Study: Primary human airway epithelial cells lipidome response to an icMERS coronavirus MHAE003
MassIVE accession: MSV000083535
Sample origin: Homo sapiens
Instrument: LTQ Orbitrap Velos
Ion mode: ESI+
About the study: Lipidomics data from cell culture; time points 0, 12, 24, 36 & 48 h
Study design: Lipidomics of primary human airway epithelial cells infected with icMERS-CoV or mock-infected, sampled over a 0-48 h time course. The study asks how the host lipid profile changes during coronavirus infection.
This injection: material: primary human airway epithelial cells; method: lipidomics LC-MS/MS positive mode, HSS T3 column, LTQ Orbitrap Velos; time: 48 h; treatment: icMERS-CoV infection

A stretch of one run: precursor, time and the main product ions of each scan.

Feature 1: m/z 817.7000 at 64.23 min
184.136 (rel. 100)  185.106 (rel. 30)  186.096 (rel. 9)  632.861 (rel. 16)  799.908 (rel. 39)

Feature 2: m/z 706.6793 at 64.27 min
93.951 (rel. 6)  100.007 (rel. 5)  102.040 (rel. 6)  102.114 (rel. 6)  106.913 (rel. 7)  145.084 (rel. 7)  184.073 (rel. 100)  185.076 (rel. 15)  185.146 (rel. 6)  374.448 (rel. 7)  397.233 (rel. 5)  397.259 (rel. 6)  401.109 (rel. 5)  444.102 (rel. 6)  621.008 (rel. 6)  672.801 (rel. 6)

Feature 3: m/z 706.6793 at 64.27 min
184.152 (rel. 35)  385.339 (rel. 6)  497.466 (rel. 6)  517.736 (rel. 11)  551.715 (rel. 17)  579.736 (rel. 7)  580.658 (rel. 17)  581.555 (rel. 12)  587.923 (rel. 8)  618.000 (rel. 6)  619.868 (rel. 7)  630.922 (rel. 9)  631.919 (rel. 89)  647.916 (rel. 6)  648.829 (rel. 18)  649.826 (rel. 100)  650.865 (rel. 20)  651.757 (rel. 34)  654.814 (rel. 6)  659.886 (rel. 7)  660.902 (rel. 11)  662.936 (rel. 6)  672.840 (rel. 11)  675.933 (rel. 15)  679.912 (rel. 8)  688.890 (rel. 61)  689.873 (rel. 68)  690.850 (rel. 20)

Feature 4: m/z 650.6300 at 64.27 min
592.941 (rel. 4)  594.653 (rel. 5)  632.850 (rel. 100)  633.852 (rel. 25)

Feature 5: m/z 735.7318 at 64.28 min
184.099 (rel. 39)  185.067 (rel. 4)  594.870 (rel. 5)  630.892 (rel. 48)  648.769 (rel. 100)  651.705 (rel. 4)  652.797 (rel. 13)  653.776 (rel. 7)  677.896 (rel. 8)  679.761 (rel. 6)  703.649 (rel. 5)  717.040 (rel. 11)  717.859 (rel. 23)  718.894 (rel. 13)

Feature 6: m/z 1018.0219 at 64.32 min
496.711 (rel. 77)  522.809 (rel. 100)  734.889 (rel. 5)  1000.216 (rel. 15)

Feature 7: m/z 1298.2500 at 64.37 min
491.823 (rel. 19)  557.484 (rel. 49)  598.028 (rel. 38)  659.781 (rel. 51)  669.583 (rel. 20)  674.160 (rel. 23)  693.650 (rel. 20)  695.759 (rel. 22)  715.797 (rel. 37)  814.068 (rel. 26)  815.285 (rel. 68)  927.104 (rel. 29)  990.245 (rel. 28)  1026.164 (rel. 24)  1031.980 (rel. 23)  1040.354 (rel. 28)  1057.977 (rel. 27)  1113.328 (rel. 37)  1128.252 (rel. 23)  1167.477 (rel. 21)  1177.826 (rel. 29)  1200.201 (rel. 54)  1242.159 (rel. 35)  1254.183 (rel. 20)  1262.663 (rel. 61)  1270.288 (rel. 22)  1280.332 (rel. 100)  1281.292 (rel. 21)

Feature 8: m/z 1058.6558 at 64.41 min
431.498 (rel. 86)  447.501 (rel. 60)  472.514 (rel. 53)  474.720 (rel. 27)  497.593 (rel. 38)  499.029 (rel. 47)  559.759 (rel. 24)  563.902 (rel. 32)  576.781 (rel. 27)  578.796 (rel. 42)  603.948 (rel. 33)  605.851 (rel. 66)  606.884 (rel. 88)  607.853 (rel. 91)  611.904 (rel. 26)  612.888 (rel. 27)  616.870 (rel. 24)  721.037 (rel. 29)  748.121 (rel. 25)  750.785 (rel. 26)  752.607 (rel. 30)  885.960 (rel. 32)  910.060 (rel. 37)  925.040 (rel. 31)  960.217 (rel. 30)  998.335 (rel. 29)  1040.336 (rel. 100)  1041.180 (rel. 68)

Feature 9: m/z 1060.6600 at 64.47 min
434.371 (rel. 17)  445.481 (rel. 16)  448.818 (rel. 13)  475.740 (rel. 16)  478.810 (rel. 13)  496.857 (rel. 13)  522.686 (rel. 14)  537.815 (rel. 13)  550.814 (rel. 28)  551.768 (rel. 16)  564.903 (rel. 31)  603.898 (rel. 30)  699.021 (rel. 13)  726.976 (rel. 13)  751.122 (rel. 18)  780.927 (rel. 12)  831.023 (rel. 18)  844.111 (rel. 15)  917.088 (rel. 12)  965.697 (rel. 28)  971.608 (rel. 17)  972.373 (rel. 19)  1000.184 (rel. 19)  1001.253 (rel. 16)  1029.188 (rel. 36)  1031.346 (rel. 18)  1042.313 (rel. 58)  1043.241 (rel. 100)

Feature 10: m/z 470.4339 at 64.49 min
283.743 (rel. 13)  301.320 (rel. 12)  358.688 (rel. 15)  380.714 (rel. 100)  382.884 (rel. 15)  396.705 (rel. 30)  398.371 (rel. 11)  410.667 (rel. 11)  414.667 (rel. 69)  451.693 (rel. 52)  455.776 (rel. 26)

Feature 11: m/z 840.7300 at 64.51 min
94.011 (rel. 5)  146.981 (rel. 14)  184.073 (rel. 100)  283.285 (rel. 5)  285.832 (rel. 5)  369.662 (rel. 5)  386.863 (rel. 5)  427.759 (rel. 6)  560.105 (rel. 6)  577.702 (rel. 6)  657.633 (rel. 16)  660.666 (rel. 7)  674.385 (rel. 5)

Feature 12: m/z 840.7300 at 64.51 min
184.227 (rel. 5)  655.842 (rel. 10)  657.972 (rel. 7)  678.889 (rel. 100)  679.645 (rel. 6)  699.895 (rel. 6)  763.772 (rel. 5)  781.065 (rel. 8)  781.889 (rel. 53)  822.955 (rel. 6)

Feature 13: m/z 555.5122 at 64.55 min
173.175 (rel. 43)  201.182 (rel. 100)  201.843 (rel. 18)  219.238 (rel. 13)  499.665 (rel. 5)  536.789 (rel. 17)  537.748 (rel. 39)  538.700 (rel. 7)

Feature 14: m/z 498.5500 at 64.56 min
184.206 (rel. 8)  185.210 (rel. 5)  212.237 (rel. 5)  213.240 (rel. 4)  240.269 (rel. 45)  241.272 (rel. 46)  242.275 (rel. 4)  244.264 (rel. 5)  245.267 (rel. 5)  268.300 (rel. 62)  269.303 (rel. 77)  270.307 (rel. 7)  272.295 (rel. 7)  273.298 (rel. 8)  296.331 (rel. 33)  297.335 (rel. 58)  298.338 (rel. 7)  300.326 (rel. 4)  301.329 (rel. 6)  324.362 (rel. 3)  325.366 (rel. 7)  353.397 (rel. 9)  479.538 (rel. 62)  480.541 (rel. 14)  498.551 (rel. 100)

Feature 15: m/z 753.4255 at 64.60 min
340.182 (rel. 55)  360.807 (rel. 5)  622.976 (rel. 6)  697.775 (rel. 23)  735.682 (rel. 49)  736.581 (rel. 100)

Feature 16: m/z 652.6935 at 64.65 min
616.877 (rel. 5)  634.888 (rel. 100)  635.909 (rel. 9)

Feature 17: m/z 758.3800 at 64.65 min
184.073 (rel. 100)  367.320 (rel. 6)  395.351 (rel. 14)  758.382 (rel. 30)

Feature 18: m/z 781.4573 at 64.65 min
109.101 (rel. 4)  120.966 (rel. 5)  146.981 (rel. 85)  164.008 (rel. 6)  184.071 (rel. 6)  634.643 (rel. 12)  635.652 (rel. 5)  656.629 (rel. 100)  657.633 (rel. 64)  669.487 (rel. 4)

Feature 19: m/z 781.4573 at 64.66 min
390.477 (rel. 9)  656.893 (rel. 100)  657.904 (rel. 60)  721.771 (rel. 9)  722.872 (rel. 7)  724.939 (rel. 6)  725.866 (rel. 7)  737.804 (rel. 12)  738.825 (rel. 6)  763.028 (rel. 14)  763.977 (rel. 16)

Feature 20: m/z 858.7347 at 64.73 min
95.086 (rel. 5)  125.000 (rel. 7)  184.073 (rel. 100)  185.076 (rel. 18)  186.077 (rel. 8)

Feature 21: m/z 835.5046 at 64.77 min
97.101 (rel. 4)  146.981 (rel. 15)  181.084 (rel. 5)  184.073 (rel. 29)  185.076 (rel. 6)  207.998 (rel. 4)  246.093 (rel. 4)  252.268 (rel. 8)  264.268 (rel. 79)  265.272 (rel. 41)  266.286 (rel. 5)  278.285 (rel. 8)  280.300 (rel. 9)  282.278 (rel. 9)  292.300 (rel. 87)  293.303 (rel. 39)  310.311 (rel. 9)  313.161 (rel. 6)  442.429 (rel. 5)  467.401 (rel. 4)  589.066 (rel. 5)  652.600 (rel. 100)  657.664 (rel. 7)  723.531 (rel. 5)  748.491 (rel. 19)  776.594 (rel. 36)  779.648 (rel. 8)  797.735 (rel. 5)

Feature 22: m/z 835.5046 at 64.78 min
654.893 (rel. 74)  655.883 (rel. 47)  656.944 (rel. 13)  657.921 (rel. 10)  672.938 (rel. 16)  673.919 (rel. 18)  748.796 (rel. 10)  776.024 (rel. 8)  776.868 (rel. 100)  777.867 (rel. 8)  779.931 (rel. 23)  817.060 (rel. 10)  818.038 (rel. 17)  818.978 (rel. 4)

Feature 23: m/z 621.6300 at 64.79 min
565.799 (rel. 5)  593.880 (rel. 22)  602.841 (rel. 12)  603.837 (rel. 49)  604.874 (rel. 100)

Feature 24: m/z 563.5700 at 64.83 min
487.778 (rel. 5)  505.824 (rel. 13)  507.755 (rel. 6)  513.747 (rel. 7)  521.781 (rel. 8)  527.718 (rel. 27)  531.710 (rel. 5)  544.805 (rel. 13)  545.765 (rel. 100)  546.687 (rel. 11)

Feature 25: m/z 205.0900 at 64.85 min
59.001 (rel. 23)  150.093 (rel. 100)  164.159 (rel. 51)  189.155 (rel. 98)

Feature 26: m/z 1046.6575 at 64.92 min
325.288 (rel. 36)  353.310 (rel. 30)  379.440 (rel. 20)  417.464 (rel. 24)  429.456 (rel. 23)  443.492 (rel. 21)  445.462 (rel. 100)  446.421 (rel. 26)  457.484 (rel. 31)  459.497 (rel. 18)  461.524 (rel. 33)  462.528 (rel. 20)  472.490 (rel. 18)  483.410 (rel. 31)  490.464 (rel. 21)  496.810 (rel. 44)  522.768 (rel. 22)  524.842 (rel. 22)  536.886 (rel. 21)  550.776 (rel. 82)  561.595 (rel. 32)  587.524 (rel. 33)  665.644 (rel. 38)  717.764 (rel. 21)  795.803 (rel. 55)  873.829 (rel. 78)  1028.192 (rel. 61)  1029.178 (rel. 73)

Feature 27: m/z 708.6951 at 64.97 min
401.223 (rel. 7)  429.254 (rel. 11)  443.270 (rel. 12)  457.286 (rel. 9)  471.301 (rel. 12)  485.317 (rel. 15)  499.334 (rel. 8)  513.348 (rel. 10)  527.363 (rel. 9)  541.379 (rel. 33)  597.442 (rel. 100)  653.504 (rel. 19)

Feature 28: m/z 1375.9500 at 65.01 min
668.882 (rel. 37)  712.600 (rel. 28)  763.602 (rel. 39)  778.962 (rel. 42)  789.895 (rel. 28)  796.065 (rel. 36)  814.645 (rel. 27)  847.866 (rel. 26)  858.702 (rel. 38)  890.971 (rel. 32)  955.229 (rel. 42)  1004.978 (rel. 26)  1018.354 (rel. 54)  1029.121 (rel. 51)  1037.213 (rel. 26)  1037.986 (rel. 54)  1051.165 (rel. 31)  1070.126 (rel. 39)  1167.357 (rel. 72)  1206.294 (rel. 28)  1236.288 (rel. 46)  1254.431 (rel. 52)  1286.529 (rel. 32)  1316.716 (rel. 40)  1341.502 (rel. 34)  1344.615 (rel. 59)  1357.463 (rel. 35)  1358.427 (rel. 100)

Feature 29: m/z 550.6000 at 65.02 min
514.801 (rel. 10)  522.861 (rel. 9)  531.772 (rel. 19)  532.770 (rel. 100)  533.755 (rel. 18)

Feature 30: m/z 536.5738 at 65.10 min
281.210 (rel. 11)  438.703 (rel. 25)  503.305 (rel. 24)  517.853 (rel. 19)  519.106 (rel. 100)  519.923 (rel. 9)
